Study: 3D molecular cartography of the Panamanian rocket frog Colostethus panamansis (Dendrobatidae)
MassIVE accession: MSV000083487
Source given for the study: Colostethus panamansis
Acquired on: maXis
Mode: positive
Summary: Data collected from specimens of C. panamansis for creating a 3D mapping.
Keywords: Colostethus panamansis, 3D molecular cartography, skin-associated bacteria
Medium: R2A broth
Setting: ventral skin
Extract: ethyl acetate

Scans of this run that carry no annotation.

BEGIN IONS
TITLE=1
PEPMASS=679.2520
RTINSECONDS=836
97.0670 2
99.0805 2
123.0451 2
133.0864 3
149.1295 2
181.0952 2
221.1590 2
237.1075 2
243.1000 3
302.1283 2
336.1569 2
337.1042 44
337.2276 2
338.1072 3
339.1118 2
365.0616 2
365.1377 100
366.1418 25
367.1471 2
375.2109 2
551.3367 3
552.3329 2
608.4043 2
664.4739 3
675.4762 2
676.4633 2
676.5181 2
677.4896 9
END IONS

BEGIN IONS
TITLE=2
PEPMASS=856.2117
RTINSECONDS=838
149.0433 10
167.0534 9
223.0633 21
285.0103 15
286.0086 10
299.0635 40
300.0619 18
301.0576 19
302.0586 10
355.0680 55
356.0685 42
357.0675 71
358.0727 33
359.0276 26
359.0639 13
360.0270 21
361.0256 30
362.0291 14
371.1002 20
372.1031 20
373.0977 16
374.0836 11
429.0845 10
430.0912 17
431.0836 22
432.0891 13
448.1177 9
856.2040 100
END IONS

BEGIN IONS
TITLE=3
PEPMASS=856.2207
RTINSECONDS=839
167.0558 23
223.0652 40
225.0460 16
227.0363 17
285.0089 28
286.0123 19
287.0042 25
299.0603 64
300.0618 34
301.0595 22
341.0164 19
355.0671 88
356.0695 71
357.0661 100
358.0651 45
359.0282 35
359.0629 23
360.0282 23
361.0256 51
362.0246 28
371.1009 20
372.1022 24
373.0972 25
375.0797 24
429.0924 16
430.0954 29
431.0854 32
432.0860 20
END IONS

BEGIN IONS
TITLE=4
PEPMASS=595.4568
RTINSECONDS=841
122.0630 1
123.0441 1
133.0836 3
177.1124 2
181.0835 2
211.0679 1
211.0920 1
213.0096 1
226.1796 2
253.1373 1
255.0514 1
255.1493 1
271.1140 2
309.3206 2
310.3076 4
313.1988 9
314.2080 4
325.2935 1
358.1424 2
403.2031 1
469.3262 2
477.2030 1
517.2796 2
529.3903 1
573.6917 1
588.9377 1
593.6021 1
595.4547 100
END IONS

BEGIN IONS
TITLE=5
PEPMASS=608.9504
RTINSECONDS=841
99.0814 18
101.0706 16
115.1143 48
117.0942 19
131.0708 15
133.0863 28
167.0541 20
173.1529 96
174.1561 29
175.1369 28
177.1161 21
207.0985 15
214.1487 16
219.1156 15
231.1986 44
233.1790 23
255.1592 16
273.1710 19
285.0104 23
295.0894 14
337.1096 27
355.0723 100
365.1377 34
374.0867 21
387.2813 15
487.3282 21
491.3364 14
559.3854 15
END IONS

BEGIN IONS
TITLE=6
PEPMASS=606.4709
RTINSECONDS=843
115.1134 29
117.0938 17
121.0664 10
146.0820 10
173.1546 100
174.1556 11
175.1375 18
197.1184 10
207.1312 14
231.1940 36
233.1786 35
237.1112 9
239.0970 21
256.1681 9
265.1743 10
272.1974 9
337.1067 14
347.2933 11
355.0716 16
365.1605 10
371.2473 16
445.3079 9
489.3198 15
603.0530 14
603.4122 17
603.4570 13
604.5015 10
606.4689 9
END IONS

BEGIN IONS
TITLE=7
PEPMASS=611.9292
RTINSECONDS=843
115.1103 3
124.0853 4
133.0806 2
173.1525 4
177.1199 2
188.1043 2
231.1958 5
232.1931 2
239.0952 4
285.0134 3
289.2383 3
295.1511 2
297.0823 3
299.0601 3
300.0667 2
337.1012 3
355.0744 12
357.0649 2
369.2584 2
373.0774 2
387.2758 2
419.0040 3
429.2830 4
430.2819 3
445.3162 2
489.0573 2
609.4293 3
611.9262 100
END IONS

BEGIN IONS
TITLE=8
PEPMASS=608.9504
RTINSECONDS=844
115.0827 6
115.1118 34
117.0884 11
118.0947 8
123.0417 7
173.1534 100
174.1538 14
177.1161 7
231.1974 37
233.1738 24
234.1833 5
239.1000 17
285.0105 8
290.2384 8
291.2118 8
299.0641 9
347.2781 6
355.0682 29
369.2648 13
371.2391 17
373.0797 8
389.2461 8
429.2770 14
445.3113 11
487.3299 12
490.3386 6
561.3911 7
603.4138 7
END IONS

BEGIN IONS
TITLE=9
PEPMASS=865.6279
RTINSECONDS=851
133.0844 1
177.1150 1
861.6761 1
862.6771 1
865.6191 100
END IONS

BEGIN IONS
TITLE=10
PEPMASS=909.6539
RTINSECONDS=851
177.1111 1
223.0643 2
285.0071 1
299.0637 2
300.0644 1
341.0178 1
355.0685 6
356.0659 1
357.0675 1
359.0273 2
360.0303 1
371.1017 2
373.0876 1
429.0855 2
430.0970 1
445.1190 1
905.6992 1
906.6922 1
909.6456 100
END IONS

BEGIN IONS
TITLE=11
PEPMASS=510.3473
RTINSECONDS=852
117.0921 1
133.0849 3
151.0980 1
177.1125 2
188.1002 1
221.1385 1
333.1866 2
337.1081 1
341.3397 1
373.2189 1
377.2163 1
391.1924 1
421.2354 1
437.2285 1
463.2485 1
481.2620 2
491.4289 1
510.3458 100
END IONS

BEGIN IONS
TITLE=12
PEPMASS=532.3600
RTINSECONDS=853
133.0848 2
144.0769 1
166.0900 2
177.1115 2
188.1060 1
210.1133 1
221.1348 1
261.1338 1
283.1747 1
333.1866 1
377.2125 2
419.2285 1
481.2526 1
525.2894 2
532.3596 100
END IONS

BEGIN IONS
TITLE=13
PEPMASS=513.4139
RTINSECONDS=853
131.0083 1
132.9932 1
317.2062 2
337.1058 1
509.8560 1
510.3493 24
510.8522 28
511.3473 6
511.8491 2
513.4136 100
END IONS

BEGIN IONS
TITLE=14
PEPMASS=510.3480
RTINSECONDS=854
133.0835 2
144.0809 1
166.0889 1
177.1119 1
188.1055 1
221.1389 1
283.1702 1
287.1500 1
309.1886 1
317.2088 1
333.1892 1
377.2090 1
378.2150 1
393.2082 1
421.2433 1
481.2628 1
482.2699 1
507.2851 1
507.3334 1
508.2630 1
510.3449 100
END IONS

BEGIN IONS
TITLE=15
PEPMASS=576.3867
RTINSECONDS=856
133.0856 2
144.0762 1
166.0900 1
177.1107 1
188.1040 1
221.1392 1
333.1909 1
377.2119 1
569.3141 1
570.3168 1
573.3588 1
573.6904 1
576.3843 100
END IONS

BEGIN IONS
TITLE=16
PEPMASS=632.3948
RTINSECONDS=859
133.0861 1
158.9645 6
226.9508 39
227.9556 2
254.1470 1
294.9408 2
333.1874 1
362.9256 7
377.2122 1
430.9157 4
588.0333 6
588.3661 7
588.7014 4
598.3970 86
598.8994 49
599.3991 18
599.9014 5
600.3974 1
611.3757 1
615.6218 1
628.9498 1
629.4330 1
632.3915 100
END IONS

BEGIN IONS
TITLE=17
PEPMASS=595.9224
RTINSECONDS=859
133.0841 14
144.0781 4
166.0869 8
177.1126 12
210.1155 4
221.1424 6
226.9501 25
283.1738 7
362.9317 3
377.2143 5
569.3149 5
573.3574 100
573.6876 79
574.0291 52
574.3600 11
574.6904 6
593.3646 4
593.6871 6
594.0146 3
END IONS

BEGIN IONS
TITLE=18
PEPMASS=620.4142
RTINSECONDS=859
144.0779 1
177.1083 1
188.1036 1
226.9496 1
483.3455 1
540.0021 1
554.3745 2
554.8709 1
573.3600 3
573.6912 2
574.0266 2
584.8892 1
617.3828 18
617.7155 25
618.0502 15
618.3829 7
618.7169 2
618.8652 1
620.4098 100
END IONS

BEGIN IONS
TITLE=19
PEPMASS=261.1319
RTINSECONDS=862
115.0065 5
122.0958 3
128.0043 5
137.0518 4
149.0674 4
150.1082 3
166.0773 5
176.1099 6
184.1027 5
190.0135 3
191.1464 4
192.0848 3
194.1144 4
196.0250 4
197.1297 3
198.1256 4
203.1185 3
214.9386 4
215.1247 3
224.1186 3
225.9377 4
226.1084 4
228.0748 4
228.1035 3
240.1304 3
244.9193 4
252.1269 13
261.1288 100
END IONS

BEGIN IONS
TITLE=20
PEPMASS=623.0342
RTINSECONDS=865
269.9367 7
287.9470 6
289.9434 9
290.9268 5
291.9380 5
311.9456 4
331.9497 13
351.9625 7
352.9453 5
353.9537 5
393.9715 22
395.9674 7
413.9756 16
415.9717 16
416.9590 4
455.9877 25
457.9833 9
475.9952 22
477.9906 36
478.9944 9
540.0058 91
541.0084 11
558.0172 34
559.0174 5
620.4114 39
620.9150 31
621.4164 8
623.0309 100
END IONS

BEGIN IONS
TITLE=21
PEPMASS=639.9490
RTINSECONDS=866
117.0906 29
133.0860 100
135.0939 23
144.0827 22
155.1797 21
166.0912 32
175.0933 19
177.1135 88
188.1057 26
210.1199 20
221.1369 36
283.1805 28
299.9123 19
311.2967 22
333.1913 21
341.3444 19
349.1795 33
363.1140 20
377.2044 19
419.2211 20
478.0520 20
492.8719 19
507.2774 20
569.3171 27
609.0144 20
614.3635 26
622.7004 21
637.4720 19
END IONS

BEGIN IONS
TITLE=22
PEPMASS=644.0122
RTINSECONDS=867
144.0750 4
155.0060 4
183.0601 4
221.1319 3
233.0628 5
240.1148 4
250.9413 4
251.0795 4
299.0780 4
319.9998 3
337.1069 4
363.9244 4
377.2142 5
387.2052 4
403.9565 3
405.7503 3
425.2917 3
441.8155 3
453.6613 4
511.3631 3
553.7584 4
582.0831 4
583.7092 4
598.3864 3
602.7034 3
610.8686 3
642.4232 100
644.0082 14
END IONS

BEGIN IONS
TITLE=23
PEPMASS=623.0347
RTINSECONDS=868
269.9391 4
287.9467 4
289.9420 7
290.9293 5
291.9389 4
311.9472 3
331.9544 10
351.9600 4
353.9574 4
371.9707 4
373.9684 4
393.9690 15
411.9808 3
413.9755 15
415.9732 9
416.9662 4
455.9890 11
457.9832 4
475.9948 16
477.9897 25
478.9899 5
540.0055 82
541.0097 8
558.0173 27
620.4092 6
620.9113 7
623.0331 100
END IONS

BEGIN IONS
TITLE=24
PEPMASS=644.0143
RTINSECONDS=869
113.1336 7
133.0839 7
155.0979 6
174.1369 6
209.9449 6
221.1387 9
231.0888 7
247.9003 6
261.9398 7
262.1617 6
305.0333 6
361.3666 6
424.3325 8
487.1072 7
513.1342 6
537.8021 6
542.8198 7
555.5018 6
558.9990 7
578.7115 6
595.3809 8
617.3869 6
619.6359 6
621.3438 6
629.0169 7
635.3845 6
642.4246 100
644.0067 31
END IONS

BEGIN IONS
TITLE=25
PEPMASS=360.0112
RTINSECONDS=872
98.9785 5
105.0330 9
149.0638 14
150.0631 5
163.0745 100
199.1468 7
221.0360 6
227.1354 9
242.9298 5
243.0809 5
250.9402 10
264.9965 5
275.8970 6
277.0518 6
283.3311 6
288.0768 5
291.8439 5
295.9247 5
297.9905 5
298.0813 5
298.8068 5
308.9858 5
310.0133 6
317.3448 7
329.9514 5
339.7448 8
341.2332 11
349.1760 6
END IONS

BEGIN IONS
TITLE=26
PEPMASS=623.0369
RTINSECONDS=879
269.9380 4
274.9325 5
289.9423 5
290.9282 4
329.9557 4
331.9528 9
351.9581 8
373.9667 4
391.9775 4
393.9705 22
395.9648 4
411.9819 4
413.9755 12
415.9708 12
455.9859 15
457.9840 5
475.9922 18
477.9901 30
478.9855 7
540.0062 84
541.0061 7
558.0152 27
623.0309 100
END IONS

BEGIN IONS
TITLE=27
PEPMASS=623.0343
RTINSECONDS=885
287.9467 6
289.9429 6
309.9521 4
331.9532 13
333.9495 5
351.9595 9
353.9540 5
373.9633 4
393.9702 23
411.9814 4
413.9757 13
415.9724 11
455.9854 17
457.9847 6
475.9932 20
477.9906 35
478.9876 5
540.0069 83
541.0102 12
558.0178 31
623.0320 100
END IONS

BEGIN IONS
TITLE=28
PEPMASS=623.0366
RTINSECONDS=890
267.9404 4
269.9360 5
274.9296 4
287.9471 5
289.9434 8
291.9398 6
329.9561 4
331.9540 12
351.9603 8
353.9546 5
373.9639 4
393.9712 26
395.9647 5
413.9758 14
415.9704 10
455.9842 20
457.9842 6
475.9946 21
477.9892 46
478.9863 5
540.0048 100
541.0057 11
558.0166 32
559.0188 5
623.0309 100
END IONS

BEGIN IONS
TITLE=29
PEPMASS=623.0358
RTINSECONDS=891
269.9379 4
287.9487 5
289.9447 8
290.9253 5
291.9425 4
309.9495 4
331.9550 12
351.9605 7
353.9506 4
373.9635 6
391.9738 4
393.9708 22
395.9651 4
411.9841 4
413.9774 14
414.9674 4
415.9724 15
455.9893 16
457.9828 7
475.9933 19
477.9900 32
478.9844 4
540.0060 94
541.0115 14
558.0160 31
559.0227 4
623.0327 100
END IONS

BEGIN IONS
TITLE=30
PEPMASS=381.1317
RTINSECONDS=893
131.9800 9
150.9528 9
153.1161 7
167.9527 7
177.9761 7
178.9662 6
202.0272 7
215.1022 7
216.8594 7
224.9839 8
237.1542 7
241.0563 6
244.8933 6
252.8892 6
271.1602 7
286.9066 7
289.9467 6
291.1659 7
292.9081 7
296.8622 6
298.9848 11
303.0938 8
304.8726 7
307.9468 7
333.1000 8
355.0838 7
373.9680 9
381.1307 100
END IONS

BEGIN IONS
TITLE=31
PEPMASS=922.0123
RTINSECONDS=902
179.1767 5
293.1754 5
301.1441 6
301.2052 5
313.0833 6
319.0046 6
325.8695 4
337.1079 9
365.1259 4
390.0503 5
419.0898 5
498.3240 5
517.1525 4
517.3560 5
517.8345 5
555.5356 7
564.8882 8
586.6774 6
622.0275 15
625.2631 5
654.6627 4
692.6913 5
702.8814 5
739.5032 6
798.2582 6
825.7776 5
906.9328 5
922.0084 100
END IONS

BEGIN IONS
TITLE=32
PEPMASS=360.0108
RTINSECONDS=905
105.0343 81
149.0616 24
163.0760 100
164.0731 16
183.1754 7
226.9381 7
258.8311 6
264.0216 7
270.0891 6
275.1069 6
276.2035 9
277.1719 5
282.8727 7
291.2074 6
297.9915 12
305.8703 8
307.9934 8
310.0046 6
313.0131 6
313.3862 9
318.1100 11
318.8704 7
331.9523 8
337.8264 7
END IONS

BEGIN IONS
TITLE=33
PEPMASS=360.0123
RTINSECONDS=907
105.0324 26
115.9986 5
149.0588 14
150.0642 4
163.0747 100
164.0749 13
203.0135 3
224.9291 4
235.9321 6
246.8869 5
247.1237 4
258.9259 3
279.8849 4
297.9795 4
303.8590 3
308.9796 4
309.0059 5
311.0011 5
323.8578 4
328.0003 5
341.2348 6
358.1794 6
END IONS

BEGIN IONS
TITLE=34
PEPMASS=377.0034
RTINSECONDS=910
101.9930 7
115.9601 7
149.0592 100
150.0623 11
151.0659 9
156.8185 6
201.1227 8
239.0987 6
258.1013 8
265.9788 6
286.9587 7
290.0034 7
295.9704 9
303.7805 8
312.3867 8
315.1143 6
317.9054 6
319.2268 6
340.8332 6
350.3238 8
357.0058 7
375.2302 6
END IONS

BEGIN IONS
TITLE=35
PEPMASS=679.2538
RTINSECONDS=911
128.8954 4
170.0856 5
321.1052 4
337.1049 31
338.1079 9
339.1022 4
353.1720 3
359.9404 5
365.1375 100
366.1400 25
390.9270 3
437.3104 3
448.9671 3
470.0656 6
477.9824 4
494.8001 3
517.1307 3
519.9945 4
529.9262 5
540.0042 5
561.7432 7
572.9366 3
602.0220 4
603.2108 5
622.0174 7
625.4429 4
627.9828 4
650.6559 4
END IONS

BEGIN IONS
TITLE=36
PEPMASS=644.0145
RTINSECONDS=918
149.0589 9
201.0944 4
239.8956 5
262.9331 9
310.9846 6
314.8253 6
325.1188 5
337.1156 7
369.8246 5
378.9349 6
391.9398 5
419.8982 7
424.8392 6
455.9810 5
465.9553 5
467.9086 4
488.1299 7
503.1721 7
507.0155 5
521.9071 5
543.0298 4
562.0140 6
602.0291 16
603.0065 7
622.0208 6
629.1769 5
644.0145 100
END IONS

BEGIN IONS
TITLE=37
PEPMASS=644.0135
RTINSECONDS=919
149.0573 9
152.0412 5
168.0045 6
168.1152 7
172.9759 7
279.9201 6
309.9410 5
317.0051 5
337.1073 11
338.8914 6
359.9410 8
363.0578 6
424.8366 8
439.0777 6
455.8717 5
487.9627 7
518.0043 8
519.0121 5
535.6766 6
536.7108 5
538.2426 10
539.3035 10
594.0367 7
600.7143 5
602.0203 28
620.6959 6
622.0167 15
644.0103 100
END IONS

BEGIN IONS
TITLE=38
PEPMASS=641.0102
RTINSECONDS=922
105.0360 26
150.9361 18
168.0029 18
244.8989 22
305.3737 18
315.0279 17
395.0800 19
431.8503 18
508.8593 18
518.0454 23
532.9645 17
534.7468 17
554.0228 25
562.1539 16
582.0189 41
596.7337 16
602.0169 100
605.6438 22
619.9521 17
620.7309 18
622.0263 33
END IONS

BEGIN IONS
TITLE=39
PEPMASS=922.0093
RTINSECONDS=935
140.0668 11
158.9399 6
206.9050 6
213.0937 6
302.9654 6
319.1486 5
341.9391 6
342.1194 4
437.8200 4
605.0364 4
606.9476 5
612.9380 5
622.0177 9
644.0153 4
679.9694 6
693.0690 5
729.9745 5
745.6434 4
746.5875 5
774.7341 5
843.8567 6
845.9059 4
922.0123 100
END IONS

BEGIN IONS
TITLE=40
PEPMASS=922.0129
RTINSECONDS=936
285.9555 7
338.2845 6
377.0466 5
445.1195 6
621.9833 5
622.0414 16
634.0083 5
661.8297 7
702.9656 6
706.7822 5
758.1980 5
763.6609 5
763.9410 5
781.5643 7
788.5881 5
788.8649 6
794.7089 5
800.5498 5
802.6594 5
820.7459 5
823.2075 7
911.0955 6
922.0193 100
END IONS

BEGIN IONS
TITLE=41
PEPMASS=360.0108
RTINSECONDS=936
105.0336 55
106.0357 4
149.0587 11
163.0758 100
164.0799 9
177.0200 3
232.9388 4
233.0733 4
249.1552 4
261.1780 3
267.7740 4
267.8858 3
269.1509 3
278.0937 4
285.9935 3
291.0508 5
306.9945 5
309.0007 6
329.0057 3
330.9934 4
331.8446 3
331.9477 4
339.9921 5
357.9335 3
END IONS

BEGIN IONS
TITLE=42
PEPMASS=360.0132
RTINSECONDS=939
105.0338 41
106.0364 3
121.1011 4
134.9445 3
146.0185 3
149.0576 12
150.0654 3
162.0004 3
163.0750 100
163.1428 5
164.0755 5
232.9099 4
244.8570 3
254.9517 3
261.1479 3
275.0012 4
276.9723 3
280.9716 3
305.6741 3
305.8153 3
318.9851 6
329.4069 4
349.8817 3
350.8915 3
356.9792 3
END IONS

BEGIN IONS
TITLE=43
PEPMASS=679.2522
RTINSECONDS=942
105.0357 4
140.0702 3
261.1156 5
264.3027 4
271.1115 4
294.1897 3
313.0285 4
337.1090 38
338.1073 11
345.0873 5
356.8972 4
365.1376 100
365.3244 3
366.1354 12
367.1428 5
387.7928 3
408.8912 4
413.8669 4
435.8560 4
489.7022 4
522.7674 4
525.2114 5
541.0160 4
541.7687 4
548.7129 4
557.7569 5
622.0364 7
625.0316 3
END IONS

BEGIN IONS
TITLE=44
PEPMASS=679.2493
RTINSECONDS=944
149.0608 4
158.0260 3
267.1111 4
288.9207 4
291.0657 5
337.1059 32
338.1101 17
339.1115 3
359.0255 3
363.1395 4
365.1368 100
366.1382 15
367.1405 4
376.9512 3
395.2985 5
419.1189 3
456.2444 3
479.0722 3
483.0169 3
489.8542 3
538.4022 5
538.6200 4
540.0013 4
542.8521 5
578.4164 4
622.0333 10
635.7151 3
660.9810 3
END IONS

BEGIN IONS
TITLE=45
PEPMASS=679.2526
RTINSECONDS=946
106.0369 4
149.0604 4
186.9679 4
250.1095 5
303.1630 5
337.1057 40
338.1027 6
350.7113 8
363.1783 8
365.1359 100
366.1397 21
376.8743 4
386.9834 5
387.7134 5
417.0742 4
438.7418 4
442.8494 5
477.9767 4
487.8646 4
487.8928 4
488.8176 5
505.8177 4
566.9076 5
567.9054 4
615.8668 4
622.0281 10
650.0875 4
END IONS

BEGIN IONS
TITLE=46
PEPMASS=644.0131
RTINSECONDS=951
149.0611 19
150.0696 4
248.9131 4
308.6637 7
325.9342 6
337.0886 9
352.8983 4
352.9308 6
365.9570 5
393.9915 5
422.8654 4
444.0688 4
454.9676 4
480.0085 6
481.7025 4
482.7854 5
501.1377 5
520.0250 5
555.8528 4
602.0204 24
602.9736 5
603.0197 8
604.0284 5
618.0337 4
619.9538 5
623.0309 8
644.0079 100
END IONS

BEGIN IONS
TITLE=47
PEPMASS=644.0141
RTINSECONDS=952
149.0617 14
150.0612 8
216.0269 8
246.9167 6
254.9231 6
286.9360 6
294.9953 7
328.0039 7
337.1002 6
351.0093 7
359.2425 7
367.0384 6
427.7793 6
435.7522 6
451.9953 6
476.9655 6
483.7540 7
497.8499 6
501.9949 7
502.8738 6
510.7016 6
531.7146 6
582.8710 6
590.1761 8
597.9645 6
602.0226 13
639.9811 7
644.0073 100
END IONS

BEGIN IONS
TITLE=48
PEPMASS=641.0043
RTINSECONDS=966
125.9869 23
223.0589 15
268.2150 14
343.8693 19
351.9583 20
352.8432 15
365.1310 20
366.1435 22
386.0372 14
411.7625 18
414.9286 24
440.7860 17
446.1172 21
459.8894 14
467.0640 16
468.9645 19
518.7173 17
527.4985 17
527.8323 17
535.7625 18
540.4462 18
602.0204 100
603.0321 26
637.9683 26
640.9998 41
END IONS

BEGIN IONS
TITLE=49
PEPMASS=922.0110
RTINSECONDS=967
337.1093 6
408.0192 4
550.8378 7
552.7598 4
575.5953 6
604.0237 4
622.0136 11
622.0528 8
677.9822 5
698.0114 5
705.9620 4
726.8434 4
756.2403 4
791.8379 5
816.7313 4
822.5901 5
900.3973 4
922.0134 100
END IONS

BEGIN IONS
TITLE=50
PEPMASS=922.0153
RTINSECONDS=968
233.0681 4
262.1226 4
265.0090 4
280.9742 4
433.9373 7
470.8421 4
472.7381 4
497.6768 4
560.0323 4
564.4941 7
622.0267 15
623.0348 4
624.1456 4
669.5087 4
692.8134 5
735.5298 5
738.6087 4
746.6019 4
771.7443 5
773.0730 5
788.9005 4
829.9149 4
922.0144 100
END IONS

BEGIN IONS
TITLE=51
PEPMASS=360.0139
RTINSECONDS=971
105.0336 60
106.0392 10
145.0669 3
149.0535 4
157.0529 3
163.0746 100
164.0822 16
175.0318 3
210.9657 4
229.2011 3
254.9693 3
264.9144 3
287.0856 3
304.8903 4
306.9738 4
308.8912 3
309.9888 4
311.3436 5
319.9967 5
337.8716 3
344.8570 3
351.9621 3
END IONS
